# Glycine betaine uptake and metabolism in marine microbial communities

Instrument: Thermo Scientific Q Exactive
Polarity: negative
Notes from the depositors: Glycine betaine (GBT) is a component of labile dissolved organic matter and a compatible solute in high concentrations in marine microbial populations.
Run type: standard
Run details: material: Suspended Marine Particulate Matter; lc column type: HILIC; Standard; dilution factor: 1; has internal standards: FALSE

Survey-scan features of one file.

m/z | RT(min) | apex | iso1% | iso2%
228.0890 | 20.45 | 2.7e5 | - | -
201.0777 | 20.45 | 2.7e5 | - | -
116.0244 | 20.45 | 2.7e5 | - | -
184.0622 | 20.45 | 2.2e5 | - | -
135.0554 | 20.45 | 2.0e5 | - | -
196.0623 | 20.45 | 1.6e5 | - | -
108.0556 | 20.45 | 1.5e5 | - | -
119.0604 | 20.45 | 1.3e5 | - | -
160.0620 | 20.45 | 1.1e5 | - | -
227.8500 | 20.47 | 1.8e5 | - | -
133.9841 | 20.47 | 1.4e5 | - | -
75.9934 | 20.48 | 3.4e5 | - | -
115.0390 | 20.48 | 1.9e5 | - | -
249.9703 | 20.48 | 1.3e5 | - | -
157.0115 | 20.48 | 1.1e5 | - | -
150.0300 | 20.51 | 2.4e5 | - | -
238.9485 | 20.53 | 2.6e5 | - | -
63.9995 | 20.56 | 1.3e5 | - | -
69.0082 | 20.58 | 2.8e5 | - | -
206.9521 | 20.58 | 1.3e5 | - | -
154.0612 | 20.58 | 9.3e4 | - | -
76.0028 | 20.59 | 2.1e5 | - | -
117.0189 | 20.59 | 1.4e5 | - | -
112.0392 | 20.59 | 1.3e5 | - | -
101.0345 | 20.61 | 1.3e5 | - | -
248.9224 | 20.62 | 1.7e5 | - | -
188.9538 | 20.62 | 1.6e5 | - | -
265.9103 | 20.62 | 1.5e5 | - | -
61.0011 | 20.64 | 7.6e5 | - | -
72.0079 | 20.64 | 1.9e5 | - | -
257.9213 | 20.64 | 1.4e5 | - | -
141.0005 | 20.67 | 9.7e4 | - | -
213.0728 | 20.69 | 1.6e5 | - | -
72.9919 | 20.69 | 1.5e5 | - | -
60.8695 | 20.70 | 7.1e5 | - | -
60.9567 | 20.70 | 2.6e5 | - | -
80.0105 | 20.70 | 1.4e5 | - | -
205.0728 | 20.70 | 1.4e5 | - | -
200.0937 | 20.70 | 1.1e5 | - | -
131.0353 | 20.72 | 7.6e5 | - | -
121.0509 | 20.72 | 6.4e5 | - | -
118.0400 | 20.72 | 6.2e5 | - | -
171.0669 | 20.72 | 4.4e5 | - | -
189.0775 | 20.72 | 3.3e5 | - | -
160.0509 | 20.72 | 2.8e5 | - | -
144.0558 | 20.72 | 2.2e5 | - | -
216.0888 | 20.72 | 2.0e5 | - | -
66.0085 | 20.73 | 8.4e5 | - | -
65.9972 | 20.73 | 6.1e5 | - | -
124.0506 | 20.73 | 5.2e5 | - | -
147.0667 | 20.73 | 3.7e5 | - | -
190.0729 | 20.73 | 2.5e5 | - | -
67.0290 | 20.73 | 2.4e5 | - | -
120.0192 | 20.73 | 2.2e5 | - | -
135.0554 | 20.73 | 2.1e5 | - | -
188.0571 | 20.73 | 2.0e5 | - | -
96.0556 | 20.73 | 1.9e5 | - | -
108.0556 | 20.73 | 1.9e5 | - | -
179.0568 | 20.73 | 1.7e5 | - | -
104.0243 | 20.73 | 1.7e5 | - | -
156.0559 | 20.73 | 1.1e5 | - | -
128.0341 | 20.73 | 9.5e4 | - | -
94.0399 | 20.73 | 8.3e4 | - | -
172.9761 | 20.75 | 2.3e5 | - | -
60.9783 | 20.77 | 2.2e5 | - | -
88.0028 | 20.77 | 1.2e5 | - | -
116.9275 | 20.78 | 3.7e5 | - | -
129.0911 | 20.80 | 1.3e5 | - | -
61.0270 | 20.81 | 2.9e5 | - | -
227.8448 | 20.81 | 1.9e5 | - | -
89.0231 | 20.81 | 8.6e4 | - | -
93.0082 | 20.83 | 3.8e5 | - | -
228.0889 | 20.83 | 1.8e5 | - | -
217.0730 | 20.83 | 8.4e4 | - | -
246.9300 | 20.86 | 1.7e5 | - | -
110.0430 | 20.88 | 2.0e5 | - | -
132.9833 | 20.89 | 4.7e5 | - | -
80.0106 | 20.91 | 1.4e5 | - | -
256.9467 | 20.91 | 1.2e5 | - | -
171.1383 | 20.91 | 8.6e4 | - | -
210.0782 | 20.92 | 1.4e5 | - | -
141.0005 | 20.92 | 1.0e5 | - | -
160.0622 | 20.92 | 9.7e4 | - | -
100.0029 | 20.94 | 1.2e5 | - | -
66.0085 | 20.96 | 7.4e5 | - | -
60.8696 | 20.96 | 6.1e5 | - | -
149.0459 | 20.96 | 3.7e5 | - | -
161.0460 | 20.96 | 3.4e5 | - | -
61.0040 | 20.96 | 3.2e5 | - | -
76.9868 | 20.96 | 2.9e5 | - | -
61.0038 | 20.96 | 2.5e5 | - | -
193.0725 | 20.96 | 2.3e5 | - | -
72.9919 | 20.96 | 1.6e5 | - | -
147.0303 | 20.96 | 1.6e5 | - | -
108.0386 | 20.96 | 1.5e5 | - | -
191.0934 | 20.96 | 1.3e5 | - | -
137.0458 | 20.96 | 1.3e5 | - | -
272.9244 | 20.96 | 1.1e5 | - | -
203.0569 | 20.96 | 8.8e4 | - | -
213.0729 | 20.97 | 1.4e5 | - | -
216.0888 | 20.99 | 2.2e5 | - | -
94.0035 | 20.99 | 1.8e5 | - | -
183.0670 | 20.99 | 1.6e5 | - | -
205.0728 | 20.99 | 1.6e5 | - | -
110.0236 | 20.99 | 1.1e5 | - | -
201.0777 | 21.02 | 2.2e5 | - | -
227.8443 | 21.02 | 1.8e5 | - | -
134.0714 | 21.02 | 1.5e5 | - | -
179.0567 | 21.02 | 1.4e5 | - | -
185.0825 | 21.02 | 1.2e5 | - | -
232.0839 | 21.02 | 9.2e4 | - | -
80.9640 | 21.05 | 8.3e5 | - | -
184.0622 | 21.05 | 1.6e5 | - | -
67.0290 | 21.07 | 1.9e5 | - | -
88.0028 | 21.07 | 1.7e5 | - | -
61.0100 | 21.07 | 1.3e5 | - | -
133.9841 | 21.10 | 1.3e5 | - | -
101.0233 | 21.11 | 1.5e5 | - | -
257.9214 | 21.11 | 9.4e4 | - | -
61.0174 | 21.13 | 8.5e5 | - | -
227.8482 | 21.13 | 2.0e5 | - | -
101.0344 | 21.13 | 1.5e5 | - | -
61.0271 | 21.15 | 2.9e5 | - | -
138.0188 | 21.18 | 1.3e5 | - | -
165.0186 | 21.18 | 1.0e5 | - | -
114.9352 | 21.19 | 9.4e4 | - | -
107.0433 | 21.21 | 4.1e5 | - | -
202.0730 | 21.21 | 2.7e5 | - | -
72.9919 | 21.21 | 1.8e5 | - | -
158.0464 | 21.21 | 1.3e5 | - | -
84.0273 | 21.21 | 1.1e5 | - | -
304.9207 | 21.21 | 9.5e4 | - | -
132.0193 | 21.21 | 9.1e4 | - | -
339.9045 | 21.21 | 9.1e4 | - | -
148.0507 | 21.22 | 8.8e5 | - | -
163.0617 | 21.22 | 7.5e5 | - | -
107.0240 | 21.22 | 5.7e5 | - | -
150.0664 | 21.22 | 5.5e5 | - | -
124.0506 | 21.22 | 4.3e5 | - | -
121.0397 | 21.22 | 4.1e5 | - | -
108.0192 | 21.22 | 4.0e5 | - | -
189.0776 | 21.22 | 3.8e5 | - | -
111.0553 | 21.22 | 3.7e5 | - | -
173.0825 | 21.22 | 2.3e5 | - | -
166.0615 | 21.22 | 2.3e5 | - | -
134.0714 | 21.22 | 1.7e5 | - | -
127.0501 | 21.22 | 1.6e5 | - | -
174.0667 | 21.22 | 1.6e5 | - | -
161.0825 | 21.22 | 1.5e5 | - | -
205.0727 | 21.22 | 1.4e5 | - | -
110.0236 | 21.22 | 1.4e5 | - | -
151.0504 | 21.22 | 1.4e5 | - | -
157.0115 | 21.22 | 1.2e5 | - | -
180.0772 | 21.22 | 1.2e5 | - | -
123.9010 | 21.22 | 1.1e5 | - | -
204.0887 | 21.22 | 1.1e5 | - | -
203.0932 | 21.22 | 8.6e4 | - | -
277.9177 | 21.22 | 7.8e4 | - | -
280.9057 | 21.24 | 1.4e5 | - | -
96.9686 | 21.24 | 1.3e5 | - | -
188.9538 | 21.24 | 1.2e5 | - | -
138.0299 | 21.26 | 2.0e5 | - | -
100.0029 | 21.26 | 1.0e5 | - | -
66.0085 | 21.27 | 7.5e5 | - | -
60.8695 | 21.27 | 6.7e5 | - | -
69.0082 | 21.27 | 2.9e5 | - | -
140.0456 | 21.27 | 2.7e5 | - | -
60.9569 | 21.27 | 2.4e5 | - | -
94.0035 | 21.27 | 2.4e5 | - | -
100.0393 | 21.27 | 1.8e5 | - | -
110.0430 | 21.27 | 1.7e5 | - | -
165.0774 | 21.27 | 1.3e5 | - | -
256.9111 | 21.27 | 1.1e5 | - | -
249.9703 | 21.33 | 1.3e5 | - | -
122.0349 | 21.35 | 7.6e5 | - | -
245.9135 | 21.40 | 8.6e4 | - | -
60.9799 | 21.43 | 2.6e5 | - | -
61.0034 | 21.43 | 2.2e5 | - | -
142.0402 | 21.44 | 1.2e5 | - | -
257.9216 | 21.44 | 9.4e4 | - | -
120.0556 | 21.46 | 7.7e5 | - | -
105.0447 | 21.46 | 6.5e5 | - | -
157.0511 | 21.46 | 5.6e5 | - | -
133.0509 | 21.46 | 4.7e5 | - | -
189.0776 | 21.46 | 4.3e5 | - | -
146.0714 | 21.46 | 2.2e5 | - | -
174.0666 | 21.46 | 2.0e5 | - | -
210.0782 | 21.46 | 1.6e5 | - | -
206.9521 | 21.46 | 1.5e5 | - | -
119.0604 | 21.46 | 1.3e5 | - | -
204.0886 | 21.46 | 1.1e5 | - | -
190.0729 | 21.48 | 2.0e5 | - | -
227.8439 | 21.48 | 1.9e5 | - | -
134.0714 | 21.48 | 8.0e4 | - | -
171.0668 | 21.49 | 5.4e5 | - | -
159.0668 | 21.49 | 4.1e5 | - | -
186.0779 | 21.49 | 3.3e5 | - | -
172.0621 | 21.49 | 2.9e5 | - | -
228.0889 | 21.49 | 2.0e5 | - | -
61.0166 | 21.51 | 9.1e5 | - | -
94.9919 | 21.51 | 2.4e5 | - | -
130.0400 | 21.52 | 6.8e5 | - | -
175.0618 | 21.52 | 5.3e5 | - | -
162.0665 | 21.52 | 4.2e5 | - | -
187.0619 | 21.52 | 4.2e5 | - | -
135.0554 | 21.52 | 2.3e5 | - | -
96.0556 | 21.52 | 2.2e5 | - | -
169.0511 | 21.52 | 1.6e5 | - | -
